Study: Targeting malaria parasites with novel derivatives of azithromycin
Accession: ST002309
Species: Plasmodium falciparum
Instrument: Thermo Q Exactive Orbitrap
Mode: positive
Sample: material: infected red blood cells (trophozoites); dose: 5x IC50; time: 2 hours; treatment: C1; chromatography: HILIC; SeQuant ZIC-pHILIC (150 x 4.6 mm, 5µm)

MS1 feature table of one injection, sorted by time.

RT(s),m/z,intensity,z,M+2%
125,342.265,2.5e4,-,-
126,177.091,2.5e4,-,-
128,227.156,2.7e4,-,-
130,389.813,2.6e4,2,-
132,340.330,4.4e4,-,-
135,193.095,3.6e4,-,-
135,190.108,2.6e4,-,-
136,130.159,3.2e4,-,-
136,250.188,3.0e4,-,-
137,130.966,2.8e4,-,-
138,227.138,4.0e4,-,-
138,280.163,2.5e4,-,-
138,413.791,2.4e4,-,-
139,579.865,4.1e4,-,-
139,312.217,3.2e4,-,-
139,251.164,2.7e4,-,-
139,902.815,2.5e4,-,-
140,227.214,3.6e4,-,-
140,227.131,3.1e4,-,-
140,148.039,3.1e4,-,-
141,453.430,2.4e4,-,-
145,280.162,3.3e4,-,-
148,340.294,3.4e4,-,-
150,185.042,3.0e4,-,-
150,327.008,2.9e4,-,-
150,340.718,2.6e4,-,-
150,215.129,2.4e4,-,-
152,362.241,2.9e4,-,-
153,1052.756,2.3e4,-,-
154,413.859,3.9e4,-,-
154,428.425,3.5e4,-,-
156,393.312,3.2e4,-,-
158,340.329,4.0e4,2,-
158,348.773,3.4e4,-,-
159,968.775,3.2e4,-,-
159,280.162,2.6e4,-,-
160,227.194,3.0e4,-,-
160,592.800,2.6e4,-,-
164,227.138,4.0e4,-,-
164,862.810,3.3e4,-,-
165,401.247,2.6e4,-,-
165,530.829,2.3e4,-,-
166,590.856,2.6e4,-,-
167,428.425,3.8e4,-,-
167,758.821,2.9e4,-,-
168,177.055,2.6e4,-,-
172,643.838,2.3e4,-,-
173,277.179,2.3e4,-,-
174,599.402,2.4e4,-,-
175,453.237,4.5e4,-,-
175,251.164,4.1e4,-,-
175,186.124,3.9e4,-,-
175,340.341,3.5e4,-,-
175,130.050,2.5e4,-,-
175,128.071,2.4e4,-,-
175,145.142,2.3e4,-,-
176,173.081,3.3e4,-,-
176,156.102,2.7e4,-,-
177,694.848,7.9e4,1,-
177,227.145,2.4e4,-,-
178,340.204,3.3e4,2,-
178,167.034,3.0e4,-,-
178,453.258,2.6e4,-,-
180,380.875,1.0e5,-,-
180,654.829,5.9e4,-,-
180,358.892,4.5e4,-,-
180,738.624,3.4e4,-,-
180,738.812,3.0e4,-,-
180,349.264,2.7e4,-,-
180,915.793,2.4e4,-,-
180,727.818,2.3e4,-,-
181,424.864,5.5e4,-,-
181,621.856,5.4e4,-,-
181,104.071,2.8e4,-,-
181,173.129,2.3e4,-,-
182,413.288,4.4e4,-,-
182,506.874,2.7e4,-,-
184,601.847,2.7e4,-,-
184,453.429,2.3e4,-,-
185,537.875,3.7e4,-,-
185,747.830,3.2e4,-,-
187,663.849,4.4e4,-,-
187,172.133,2.8e4,-,-
187,142.086,2.3e4,-,-
188,552.812,4.4e4,-,-
188,340.193,3.5e4,-,-
188,227.138,3.1e4,-,-
188,842.802,2.5e4,-,-
189,212.936,4.2e4,-,-
189,590.856,3.5e4,-,-
189,658.775,3.2e4,-,-
189,227.219,2.9e4,-,-
190,446.845,1.2e5,-,-
190,227.212,3.7e4,-,-
190,340.294,3.1e4,-,-
190,217.180,3.0e4,-,-
190,789.819,2.9e4,-,-
190,317.172,2.8e4,-,-
190,676.810,2.5e4,-,-
191,464.883,1.1e5,-,-
191,548.866,1.0e5,-,-
191,705.839,3.9e4,-,-
191,428.426,3.6e4,-,-
191,294.207,3.4e4,-,-
191,218.110,2.9e4,-,-
191,221.117,2.8e4,-,-
192,402.883,1.0e5,-,-
192,610.865,7.9e4,-,-
192,486.869,7.0e4,-,-
192,579.865,5.4e4,-,-
192,495.883,3.3e4,-,-
192,121.072,2.7e4,-,-
193,674.836,4.0e4,-,-
193,241.155,3.4e4,-,-
195,632.848,1.1e5,-,-
195,758.820,3.5e4,-,-
196,716.830,1.1e5,-,-
196,570.849,5.1e4,-,-
196,312.217,2.8e4,-,-
197,800.812,7.4e4,-,-
197,778.830,6.3e4,-,-
197,340.328,4.9e4,-,-
197,453.451,3.5e4,-,-
197,150.113,3.4e4,-,-
197,227.130,3.3e4,-,-
197,227.156,3.1e4,-,-
197,685.828,2.4e4,-,-
197,906.773,2.4e4,-,-
198,442.902,4.9e4,-,-
198,227.213,3.9e4,-,-
198,340.177,3.9e4,-,-
198,946.793,3.6e4,-,-
198,831.811,2.8e4,-,-
198,203.107,2.8e4,-,-
198,873.800,2.7e4,-,-
198,453.218,2.7e4,-,-
198,392.287,2.3e4,-,-
199,405.199,3.7e4,-,-
199,486.838,3.3e4,-,-
199,700.626,3.0e4,-,-
199,453.258,2.6e4,-,-
199,1052.758,2.4e4,-,-
200,475.325,1.4e5,-,-
200,643.839,3.6e4,-,-
200,250.188,3.1e4,-,-
201,884.793,6.0e4,-,-
201,592.801,2.6e4,-,-
205,131.118,2.3e4,-,-
206,300.204,3.1e4,-,-
206,700.627,2.9e4,-,-
206,235.080,2.5e4,-,-
208,193.095,8.0e4,-,-
208,877.477,3.6e4,-,-
208,194.085,2.6e4,-,-
209,817.498,4.2e4,-,-
209,172.097,3.6e4,-,-
209,550.556,3.4e4,-,-
209,304.248,3.2e4,-,-
209,843.511,3.0e4,-,-
210,821.528,1.4e5,1,-
210,856.506,6.6e4,-,-
210,90.506,3.7e4,-,-
210,90.393,2.9e4,-,-
210,214.100,2.6e4,-,-
211,87.615,1.1e5,-,-
211,1035.756,1.1e5,1,-
211,770.502,8.8e4,-,-
211,847.543,6.9e4,1,-
211,791.487,6.0e4,-,-
211,88.399,6.0e4,-,-
211,476.329,4.5e4,-,-
211,93.171,3.1e4,-,-
212,1058.836,1.4e5,1,36
212,1055.808,9.6e4,-,-
212,92.948,5.5e4,-,-
212,861.542,5.0e4,-,-
212,850.785,4.5e4,-,-
212,90.057,4.2e4,-,-
212,183.065,4.1e4,-,-
212,85.723,2.8e4,-,-
212,625.517,1.6e5,1,-
212,1029.792,1.5e5,-,-
212,602.522,1.3e5,-,-
212,88.175,1.1e5,-,-
212,1026.771,1.0e5,1,-
212,1009.744,8.7e4,1,-
212,1053.791,7.1e4,-,-
212,600.507,7.0e4,-,-
212,862.553,6.2e4,-,-
212,1078.802,5.2e4,-,-
212,1018.802,3.2e4,-,-
212,228.123,3.0e4,-,-
212,114.534,2.4e4,-,-
213,88.288,1.5e5,-,-
213,747.515,1.4e5,-,-
213,781.579,1.3e5,-,-
213,1057.824,1.2e5,-,-
213,85.284,1.1e5,-,-
213,239.139,1.1e5,-,-
213,627.534,9.4e4,-,-
213,90.506,8.5e4,-,-
213,702.495,5.5e4,-,-
214,738.526,1.0e5,-,-
214,801.551,9.8e4,-,-
214,87.727,8.9e4,-,-
214,653.549,6.2e4,-,-
214,93.397,3.9e4,-,-
215,1054.803,1.5e5,-,-
215,1052.786,1.2e5,-,-
215,90.394,1.2e5,-,-
215,804.572,1.1e5,-,-
215,90.058,9.0e4,-,-
215,878.573,8.8e4,-,-
215,628.536,7.1e4,-,-
216,1056.818,1.6e5,-,-
216,599.503,1.2e5,-,-
216,802.558,1.1e5,-,-
216,860.539,1.1e5,-,-
216,858.523,1.0e5,1,-
216,93.173,9.7e4,-,-
216,92.949,9.5e4,-,-
216,365.207,3.5e4,-,-
217,832.509,1.5e5,-,-
217,782.494,1.4e5,-,-
217,761.518,1.3e5,-,-
217,887.560,1.2e5,1,-
217,87.392,6.2e4,-,-
217,93.060,4.5e4,-,-
217,98.067,4.1e4,-,-
217,90.170,3.8e4,-,-
218,576.507,1.3e5,-,-
218,902.574,1.1e5,-,-
218,453.319,1.0e5,-,-
219,607.562,1.6e5,-,-
219,774.533,1.4e5,-,-
219,582.508,1.0e5,-,-
220,685.558,1.4e5,-,-
220,277.229,1.0e5,-,-
221,558.509,1.6e5,-,-
221,628.194,1.6e5,-,-
221,622.612,1.2e5,-,-
221,554.176,7.4e4,-,-
221,179.106,5.8e4,-,-
222,617.511,1.6e5,-,-
222,697.364,1.5e5,-,-
222,809.515,1.5e5,-,-
222,783.500,9.5e4,-,-
223,872.771,1.5e5,-,-
223,87.287,8.3e4,-,-
224,453.310,9.9e4,-,-
224,513.319,7.0e4,-,-
225,800.614,1.1e5,-,-
226,734.500,1.3e5,-,-
226,830.564,1.2e5,-,-
227,797.586,1.1e5,-,-
227,190.269,9.3e4,-,-
230,90.178,9.4e4,-,-
231,165.055,1.3e5,-,-
231,89.954,1.2e5,-,-
232,184.067,1.5e5,-,-
232,351.251,1.4e5,-,-
232,92.957,9.6e4,-,-
233,86.066,1.3e5,-,-
235,87.063,1.3e5,-,-
237,450.379,1.5e5,-,-
237,400.245,1.1e5,-,-
238,315.280,1.5e5,-,-
238,87.847,1.2e5,-,-
238,92.045,9.0e4,-,-
239,387.310,1.5e5,-,-
239,734.499,1.5e5,-,-
239,85.101,1.3e5,-,-
239,86.728,1.2e5,-,-
239,190.395,1.2e5,-,-
239,89.954,9.7e4,-,-
240,733.616,1.6e5,-,-
240,313.259,1.3e5,-,-
241,758.495,1.5e5,-,-
241,375.311,1.4e5,-,-
242,643.605,1.1e5,-,-
242,94.068,8.0e4,-,-
244,105.070,1.4e5,-,-
244,121.065,1.1e5,-,-
246,706.590,1.5e5,-,-
247,341.764,1.4e5,-,-
247,356.279,1.4e5,-,-
248,223.096,1.4e5,-,-
249,662.572,1.1e5,-,-
250,813.549,1.4e5,-,-
251,105.953,1.3e5,-,-
252,450.379,1.0e5,-,-
253,428.374,1.2e5,-,-
253,718.591,1.2e5,-,-
253,90.409,1.0e5,-,-
254,810.526,1.4e5,-,-
255,383.217,1.2e5,-,-
256,234.133,1.1e5,-,-
258,87.287,7.7e4,-,-
261,813.549,1.5e5,-,-
261,244.191,1.2e5,-,-
261,339.137,1.0e5,-,-
263,144.982,9.7e4,-,-
264,762.531,1.1e5,-,-
264,105.890,8.3e4,-,-
265,643.605,1.1e5,-,-
266,776.611,1.1e5,-,-
267,90.066,7.5e4,-,-
267,92.045,5.6e4,-,-
268,85.101,1.1e5,-,-
269,453.319,1.1e5,-,-
269,87.077,7.0e4,-,-
270,724.527,1.3e5,-,-
270,339.289,9.5e4,-,-
271,315.280,1.6e5,-,-
272,902.816,1.0e5,-,-
273,350.759,1.1e5,-,-
275,797.586,1.1e5,-,-
276,786.525,1.2e5,-,-
276,662.570,1.1e5,-,-
277,456.353,1.1e5,-,-
277,831.605,1.1e5,-,-
278,155.107,9.4e4,-,-
279,195.065,9.8e4,-,-
279,837.685,9.1e4,-,-
279,536.901,8.9e4,-,-
280,759.638,1.2e5,-,-
280,92.045,7.0e4,-,-
281,190.107,9.0e4,-,-
281,249.157,7.9e4,-,-
281,87.077,5.1e4,-,-
281,801.686,8.0e4,-,-
282,285.242,1.6e5,-,-
282,209.165,1.5e5,-,-
282,195.101,1.4e5,-,-
282,538.520,7.8e4,-,-
282,177.127,6.9e4,-,-
283,401.342,1.6e5,-,-
283,350.759,1.5e5,-,-
283,214.100,9.8e4,-,-
283,313.258,5.9e4,-,-
284,697.523,1.5e5,-,-
284,339.345,1.4e5,-,-
284,114.091,5.9e4,-,-
285,285.279,1.3e5,-,-
285,179.107,7.0e4,-,-
285,358.368,6.1e4,-,-
285,397.270,5.6e4,-,-
286,429.373,1.5e5,-,-
286,93.957,1.2e5,-,-
286,369.239,1.2e5,-,-
286,282.279,6.6e4,-,-
286,611.544,5.3e4,-,-
287,343.310,1.1e5,-,-
287,732.608,9.3e4,-,-
287,423.539,5.3e4,-,-
288,591.422,1.5e5,-,-
288,814.623,6.8e4,-,-
289,587.544,1.5e5,-,-
289,789.556,9.1e4,-,-
289,184.067,4.9e4,-,-
290,796.583,7.1e4,-,-
290,422.348,5.3e4,-,-
290,423.081,4.4e4,-,-
291,822.557,1.4e5,-,-
291,325.235,1.1e5,-,-
291,949.801,9.5e4,-,-
291,171.102,4.5e4,-,-
291,522.356,4.1e4,-,-
292,619.526,1.6e5,-,-
292,186.124,1.1e5,-,-
292,579.536,9.6e4,-,-
292,730.582,9.5e4,-,-
292,848.631,8.5e4,-,-
292,661.560,8.1e4,-,-
292,93.957,8.1e4,-,-
293,163.123,1.4e5,-,-
293,376.766,1.3e5,-,-
293,643.605,1.1e5,-,-
293,128.071,4.6e4,-,-
293,432.314,4.1e4,-,-
293,190.107,3.9e4,-,-
293,94.069,3.4e4,-,-
294,229.181,1.0e5,-,-
294,726.555,4.7e4,-,-
294,615.496,4.5e4,-,-
295,269.099,8.7e4,-,-
295,577.518,7.4e4,-,-
296,168.123,1.1e5,-,-
296,662.570,1.0e5,-,-
296,753.561,9.1e4,-,-
296,86.952,7.5e4,-,-
296,381.323,3.7e4,-,-
297,249.185,1.6e5,-,-
297,195.102,1.2e5,-,-
297,87.400,1.2e5,-,-
297,385.346,9.0e4,-,-
297,841.714,9.0e4,-,-
297,649.630,7.8e4,-,-
297,851.787,7.5e4,-,-
297,300.290,7.4e4,-,-
